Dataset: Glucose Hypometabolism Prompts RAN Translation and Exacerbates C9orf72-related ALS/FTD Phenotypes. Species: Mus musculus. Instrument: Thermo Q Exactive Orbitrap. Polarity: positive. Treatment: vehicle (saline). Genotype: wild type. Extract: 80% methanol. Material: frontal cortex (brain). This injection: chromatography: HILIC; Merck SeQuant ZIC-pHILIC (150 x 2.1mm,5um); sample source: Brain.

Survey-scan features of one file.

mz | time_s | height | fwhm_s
206.113 | 632 | 9.5e4 | 10
162.112 | 632 | 9.4e4 | 23
141.065 | 632 | 7.3e4 | 25
233.914 | 632 | 6.8e4 | 15
362.131 | 632 | 6.6e4 | 10
235.912 | 632 | 6.1e4 | 10
378.114 | 632 | 6.1e4 | 9
120.080 | 632 | 5.9e4 | 27
125.107 | 632 | 5.1e4 | 17
220.081 | 632 | 5.1e4 | 7
301.186 | 632 | 5.0e4 | 9
228.231 | 632 | 4.9e4 | 18
213.123 | 632 | 4.4e4 | 16
161.117 | 632 | 3.7e4 | 10
304.174 | 632 | 3.5e4 | 21
131.117 | 632 | 3.3e4 | 10
134.058 | 632 | 3.1e4 | 18
185.103 | 632 | 2.9e4 | 10
431.117 | 634 | 4.2e5 | 9
126.054 | 634 | 2.3e5 | 23
132.081 | 634 | 2.0e5 | 16
320.035 | 634 | 1.1e5 | 11
427.149 | 634 | 1.1e5 | 10
453.099 | 634 | 9.7e4 | 7
173.020 | 634 | 7.9e4 | 10
254.018 | 634 | 7.1e4 | 9
217.060 | 634 | 6.5e4 | 12
123.091 | 634 | 5.5e4 | 11
282.117 | 634 | 5.2e4 | 19
251.184 | 634 | 4.9e4 | 15
113.107 | 634 | 4.8e4 | 11
556.131 | 634 | 4.6e4 | 5
122.071 | 634 | 4.0e4 | 16
122.081 | 634 | 3.7e4 | 16
115.050 | 634 | 3.5e4 | 15
442.167 | 634 | 3.5e4 | 5
236.112 | 634 | 3.5e4 | 9
136.086 | 634 | 2.7e4 | 7
134.083 | 634 | 2.3e4 | 16
218.149 | 635 | 2.6e5 | 10
234.076 | 635 | 1.5e5 | 12
195.002 | 635 | 9.9e4 | 11
152.070 | 635 | 8.0e4 | 29
323.143 | 635 | 7.8e4 | 11
473.118 | 635 | 7.8e4 | 11
124.075 | 635 | 7.1e4 | 22
150.076 | 635 | 7.0e4 | 11
276.165 | 635 | 6.9e4 | 16
578.113 | 635 | 6.2e4 | 7
241.049 | 635 | 6.2e4 | 16
193.143 | 635 | 6.2e4 | 6
128.081 | 635 | 5.3e4 | 17
127.050 | 635 | 4.8e4 | 13
152.081 | 635 | 4.1e4 | 12
172.132 | 635 | 4.1e4 | 23
280.138 | 635 | 3.4e4 | 10
165.065 | 635 | 3.3e4 | 11
318.128 | 635 | 2.9e4 | 11
126.127 | 636 | 1.4e5 | 29
143.081 | 636 | 6.6e4 | 23
227.060 | 636 | 4.7e4 | 15
389.176 | 636 | 4.7e4 | 9
342.017 | 636 | 4.6e4 | 6
261.156 | 636 | 4.2e4 | 5
109.076 | 636 | 3.9e4 | 13
140.081 | 636 | 3.6e4 | 10
212.148 | 636 | 3.6e4 | 13
150.054 | 636 | 3.4e4 | 16
312.176 | 636 | 3.3e4 | 9
284.170 | 636 | 3.1e4 | 5
132.080 | 637 | 2.1e5 | 10
250.092 | 637 | 1.6e5 | 12
231.064 | 637 | 1.4e5 | 10
120.101 | 637 | 1.3e5 | 25
365.104 | 637 | 1.1e5 | 9
298.095 | 637 | 1.1e5 | 15
260.026 | 637 | 8.9e4 | 9
186.123 | 637 | 8.8e4 | 18
99.055 | 637 | 7.9e4 | 30
294.039 | 637 | 7.1e4 | 7
228.195 | 637 | 6.7e4 | 16
184.027 | 637 | 5.4e4 | 8
106.045 | 637 | 4.9e4 | 7
272.170 | 637 | 4.4e4 | 12
156.065 | 637 | 4.2e4 | 10
150.112 | 637 | 3.8e4 | 16
185.091 | 637 | 3.6e4 | 23
193.097 | 637 | 2.8e4 | 12
147.071 | 638 | 1.4e5 | 10
320.202 | 638 | 1.4e5 | 19
168.122 | 638 | 1.1e5 | 25
270.107 | 638 | 9.1e4 | 10
158.117 | 638 | 8.3e4 | 24
190.107 | 638 | 7.9e4 | 18
316.149 | 638 | 7.5e4 | 12
106.053 | 638 | 6.6e4 | 13
100.112 | 638 | 6.1e4 | 22
139.086 | 638 | 5.3e4 | 29
233.148 | 638 | 5.2e4 | 7
164.073 | 638 | 4.5e4 | 10
160.096 | 638 | 4.3e4 | 16
180.112 | 638 | 4.2e4 | 5
204.086 | 638 | 3.9e4 | 11
248.134 | 638 | 3.8e4 | 6
207.076 | 638 | 3.6e4 | 6
331.109 | 638 | 3.5e4 | 10
124.086 | 640 | 3.7e5 | 19
133.074 | 640 | 2.3e5 | 6
163.053 | 640 | 2.3e5 | 29
198.084 | 640 | 1.9e5 | 6
263.110 | 640 | 1.6e5 | 8
164.091 | 640 | 1.3e5 | 21
179.128 | 640 | 1.1e5 | 6
350.100 | 640 | 1.0e5 | 10
206.077 | 640 | 8.9e4 | 22
150.013 | 640 | 6.9e4 | 7
318.176 | 640 | 6.4e4 | 12
155.081 | 640 | 6.3e4 | 23
400.242 | 640 | 5.7e4 | 13
262.141 | 640 | 5.4e4 | 9
257.148 | 640 | 4.4e4 | 6
250.050 | 640 | 4.2e4 | 7
205.060 | 640 | 4.0e4 | 10
153.102 | 640 | 3.9e4 | 13
120.055 | 640 | 3.8e4 | 17
157.097 | 640 | 3.8e4 | 6
349.116 | 641 | 3.4e5 | 37
452.215 | 641 | 2.4e5 | 11
157.073 | 641 | 2.4e5 | 11
320.089 | 641 | 2.4e5 | 10
126.054 | 641 | 2.3e5 | 14
234.096 | 641 | 1.9e5 | 15
88.075 | 641 | 1.8e5 | 59
200.102 | 641 | 1.1e5 | 11
563.124 | 641 | 1.1e5 | 8
177.099 | 641 | 7.8e4 | 8
260.134 | 641 | 7.5e4 | 11
114.055 | 641 | 6.9e4 | 23
102.066 | 641 | 6.3e4 | 12
370.170 | 641 | 6.2e4 | 11
132.065 | 641 | 5.7e4 | 25
259.112 | 641 | 5.7e4 | 12
309.093 | 641 | 5.1e4 | 6
97.027 | 641 | 4.0e4 | 8
392.286 | 641 | 3.9e4 | 23
88.039 | 642 | 1.9e5 | 10
113.070 | 642 | 1.7e5 | 13
588.189 | 642 | 1.4e5 | 7
504.022 | 642 | 9.0e4 | 10
392.032 | 642 | 8.0e4 | 6
239.138 | 642 | 6.8e4 | 15
356.154 | 642 | 6.7e4 | 6
155.117 | 642 | 6.6e4 | 28
122.026 | 642 | 6.6e4 | 13
311.133 | 642 | 5.5e4 | 5
194.047 | 643 | 1.6e5 | 14
360.148 | 643 | 1.3e5 | 14
318.201 | 643 | 1.0e5 | 7
198.167 | 643 | 7.3e4 | 21
406.121 | 643 | 7.1e4 | 7
451.046 | 643 | 6.7e4 | 10
133.105 | 643 | 6.3e4 | 11
536.163 | 643 | 6.1e4 | 17
424.193 | 644 | 2.9e5 | 6
371.054 | 644 | 1.2e5 | 15
270.146 | 644 | 7.7e4 | 6
713.063 | 646 | 1.6e5 | 8
717.111 | 646 | 1.5e5 | 14
210.111 | 646 | 8.8e4 | 18
279.117 | 646 | 3.9e4 | 13
348.086 | 647 | 3.9e5 | 15
140.010 | 647 | 2.5e5 | 13
98.983 | 647 | 2.3e5 | 12
374.065 | 647 | 1.4e5 | 9
348.034 | 647 | 1.3e5 | 13
399.128 | 647 | 1.2e5 | 7
166.026 | 648 | 3.9e5 | 14
452.041 | 648 | 2.9e5 | 12
122.096 | 648 | 2.1e5 | 457
878.195 | 648 | 2.0e5 | 9
309.052 | 648 | 1.2e5 | 9
169.078 | 648 | 9.6e4 | 12
325.105 | 648 | 9.4e4 | 9
315.141 | 648 | 8.9e4 | 10
426.030 | 648 | 5.0e4 | 7
396.162 | 648 | 4.5e4 | 11
87.016 | 649 | 2.0e5 | 12
553.116 | 649 | 1.3e5 | 15
541.145 | 649 | 1.0e5 | 14
163.128 | 649 | 6.1e4 | 14
77.235 | 649 | 5.7e4 | 8
160.060 | 649 | 4.9e4 | 11
218.113 | 650 | 3.0e5 | 10
427.104 | 650 | 2.6e5 | 13
86.096 | 650 | 1.9e5 | 60
97.027 | 650 | 1.5e5 | 12
386.024 | 650 | 1.0e5 | 8
395.159 | 652 | 3.8e5 | 13
420.100 | 652 | 2.7e5 | 11
165.113 | 652 | 7.4e4 | 13
100.112 | 652 | 4.0e4 | 16
340.026 | 653 | 3.4e5 | 26
635.135 | 653 | 1.7e5 | 7
305.100 | 653 | 1.4e5 | 10
471.138 | 653 | 1.1e5 | 7
389.343 | 653 | 1.0e5 | 20
114.055 | 653 | 7.0e4 | 20
156.041 | 654 | 2.8e5 | 13
339.107 | 654 | 1.6e5 | 7
233.125 | 654 | 1.4e5 | 10
138.054 | 654 | 7.0e4 | 12
198.075 | 655 | 1.2e5 | 8
223.091 | 655 | 8.7e4 | 8
228.231 | 655 | 8.1e4 | 6
206.077 | 655 | 7.5e4 | 11
310.055 | 655 | 5.3e4 | 6
257.148 | 655 | 2.5e4 | 8
215.102 | 656 | 2.9e5 | 12
175.082 | 656 | 2.8e5 | 13
233.112 | 656 | 2.2e5 | 12
336.138 | 656 | 2.1e5 | 10
84.043 | 656 | 1.7e5 | 10
421.148 | 656 | 1.5e5 | 10
202.122 | 656 | 1.1e5 | 401
262.150 | 656 | 8.1e4 | 12
141.065 | 656 | 7.5e4 | 6
383.216 | 656 | 5.9e4 | 11
150.055 | 656 | 4.6e4 | 10
120.055 | 656 | 2.7e4 | 8
157.133 | 656 | 2.6e4 | 10
219.097 | 658 | 2.9e5 | 11
76.021 | 658 | 1.5e5 | 5
207.123 | 658 | 1.3e5 | 60
962.232 | 658 | 8.2e4 | 7
76.020 | 658 | 7.8e4 | 8
172.132 | 658 | 5.0e4 | 6
304.174 | 658 | 4.7e4 | 11
127.050 | 658 | 3.2e4 | 21
412.111 | 658 | 3.1e4 | 6
595.156 | 659 | 2.3e5 | 10
291.064 | 659 | 1.9e5 | 12
677.133 | 659 | 9.6e4 | 14
122.026 | 659 | 5.2e4 | 11
147.082 | 659 | 4.8e4 | 5
126.066 | 659 | 3.1e4 | 11
128.045 | 659 | 2.3e4 | 6
76.075 | 660 | 2.6e5 | 23
245.058 | 660 | 1.4e5 | 12
366.143 | 660 | 1.2e5 | 11
922.252 | 660 | 8.3e4 | 7
270.099 | 660 | 7.8e4 | 8
186.123 | 660 | 6.7e4 | 12
76.020 | 660 | 5.4e4 | 8
94.052 | 660 | 5.1e4 | 17
125.107 | 660 | 4.8e4 | 14
123.091 | 660 | 4.6e4 | 14
311.081 | 660 | 3.3e4 | 10
84.057 | 660 | 3.1e4 | 14
97.039 | 660 | 2.9e4 | 10
77.021 | 661 | 2.4e5 | 14
142.031 | 661 | 1.0e5 | 11
490.223 | 661 | 7.4e4 | 10
112.112 | 661 | 5.4e4 | 16
536.162 | 661 | 5.2e4 | 11
175.107 | 661 | 4.7e4 | 11
212.148 | 661 | 2.7e4 | 5
617.140 | 661 | 2.5e4 | 8
77.272 | 661 | 2.3e4 | 10
308.060 | 662 | 2.0e5 | 13
326.106 | 662 | 8.2e4 | 8
405.196 | 662 | 7.3e4 | 8
386.066 | 662 | 7.0e4 | 8
320.090 | 662 | 6.7e4 | 6
302.133 | 662 | 5.0e4 | 8
215.048 | 662 | 2.3e4 | 6
637.154 | 664 | 4.6e5 | 12
162.021 | 664 | 2.2e5 | 13
372.317 | 664 | 1.5e5 | 17
513.137 | 664 | 1.3e5 | 15
313.113 | 664 | 8.9e4 | 8
384.148 | 664 | 8.8e4 | 12
150.112 | 664 | 8.4e4 | 11
400.242 | 664 | 7.3e4 | 15
117.102 | 664 | 6.6e4 | 8
193.143 | 664 | 6.4e4 | 5
168.065 | 664 | 6.2e4 | 31
139.050 | 664 | 5.5e4 | 7
251.184 | 664 | 5.3e4 | 8
204.086 | 664 | 4.6e4 | 10
186.033 | 664 | 3.3e4 | 6
136.096 | 664 | 2.4e4 | 5
195.122 | 665 | 1.8e5 | 85
175.071 | 665 | 1.8e5 | 8
172.115 | 665 | 1.2e5 | 13
234.144 | 665 | 1.1e5 | 8
247.128 | 665 | 6.8e4 | 6
347.049 | 665 | 6.2e4 | 21
112.075 | 665 | 5.5e4 | 44
143.081 | 665 | 5.4e4 | 5
186.184 | 665 | 5.2e4 | 10
104.107 | 666 | 2.3e5 | 28
180.086 | 666 | 2.1e5 | 20
227.113 | 666 | 1.4e5 | 6
184.096 | 666 | 9.9e4 | 14
335.062 | 666 | 9.5e4 | 11
252.143 | 666 | 3.0e4 | 14
74.096 | 667 | 3.9e5 | 410
247.092 | 667 | 2.7e5 | 28
130.043 | 667 | 2.5e5 | 7
206.151 | 667 | 1.8e5 | 7
238.091 | 667 | 1.6e5 | 21
170.096 | 667 | 9.6e4 | 7
261.154 | 667 | 8.9e4 | 9
191.102 | 667 | 8.4e4 | 7
136.112 | 667 | 8.1e4 | 5
158.080 | 667 | 6.6e4 | 6
148.039 | 668 | 4.3e5 | 6
249.107 | 668 | 1.4e5 | 8
159.112 | 668 | 1.4e5 | 401
185.164 | 668 | 1.4e5 | 436
290.170 | 668 | 1.3e5 | 9
352.053 | 668 | 1.2e5 | 9
226.037 | 669 | 2.1e5 | 11
282.117 | 669 | 2.1e5 | 18
136.075 | 669 | 1.2e5 | 13
246.115 | 669 | 1.1e5 | 11
138.091 | 669 | 1.1e5 | 20
219.133 | 669 | 1.1e5 | 8
146.081 | 669 | 1.0e5 | 19
156.073 | 669 | 8.2e4 | 21
110.060 | 669 | 5.9e4 | 17
88.112 | 669 | 5.3e4 | 12
89.071 | 669 | 2.8e4 | 20
279.154 | 671 | 3.0e5 | 24
131.047 | 671 | 2.6e5 | 13
435.126 | 671 | 2.1e5 | 8
85.028 | 671 | 1.5e5 | 11
466.122 | 671 | 5.8e4 | 8
82.065 | 671 | 5.7e4 | 12
347.227 | 672 | 2.2e5 | 12
75.031 | 672 | 1.2e5 | 6
345.104 | 672 | 1.2e5 | 8
166.097 | 672 | 1.1e5 | 36
508.109 | 672 | 1.1e5 | 11
163.129 | 672 | 8.3e4 | 17
112.039 | 672 | 4.9e4 | 17
103.062 | 672 | 4.5e4 | 12
192.023 | 673 | 2.6e5 | 13
232.081 | 673 | 1.2e5 | 11
80.049 | 673 | 1.2e5 | 25
109.075 | 673 | 5.4e4 | 8
317.094 | 673 | 3.2e4 | 13
125.070 | 674 | 4.1e5 | 50
148.046 | 674 | 4.0e5 | 13
148.036 | 674 | 2.6e5 | 14
204.086 | 674 | 2.5e5 | 14
652.226 | 674 | 2.1e5 | 17
148.043 | 674 | 2.1e5 | 14
148.042 | 674 | 1.9e5 | 13
308.075 | 674 | 1.3e5 | 23
479.129 | 674 | 1.2e5 | 8
333.059 | 674 | 9.8e4 | 11
348.043 | 674 | 4.3e4 | 9
359.146 | 675 | 3.6e5 | 19
148.023 | 675 | 1.3e5 | 13
306.128 | 675 | 1.1e5 | 19
394.148 | 675 | 9.6e4 | 13
207.158 | 675 | 3.6e4 | 42
329.155 | 675 | 3.2e4 | 7
170.041 | 676 | 2.6e5 | 15
296.116 | 676 | 7.4e4 | 13
293.083 | 676 | 7.4e4 | 9
139.050 | 676 | 7.0e4 | 6
94.052 | 676 | 3.1e4 | 12
511.094 | 678 | 3.3e5 | 9
185.091 | 678 | 1.5e5 | 8
326.094 | 678 | 1.5e5 | 8
451.165 | 678 | 1.4e5 | 11
482.142 | 678 | 9.8e4 | 9
383.037 | 678 | 9.0e4 | 6
291.154 | 678 | 7.6e4 | 9
345.082 | 678 | 6.6e4 | 12
228.231 | 678 | 6.2e4 | 5
768.119 | 679 | 3.5e5 | 14
304.112 | 679 | 3.4e5 | 14
522.201 | 679 | 2.3e5 | 17
229.226 | 679 | 1.9e5 | 470
527.156 | 679 | 1.7e5 | 14
165.050 | 679 | 1.2e5 | 35
186.184 | 679 | 6.9e4 | 6
298.051 | 679 | 6.6e4 | 6
524.186 | 679 | 6.4e4 | 5
135.055 | 679 | 5.8e4 | 29
323.100 | 680 | 1.7e5 | 20
138.074 | 680 | 1.4e5 | 30
174.127 | 680 | 7.3e4 | 378
98.060 | 680 | 6.4e4 | 8
206.047 | 680 | 6.3e4 | 9
291.117 | 680 | 5.7e4 | 8
291.063 | 680 | 4.6e4 | 18
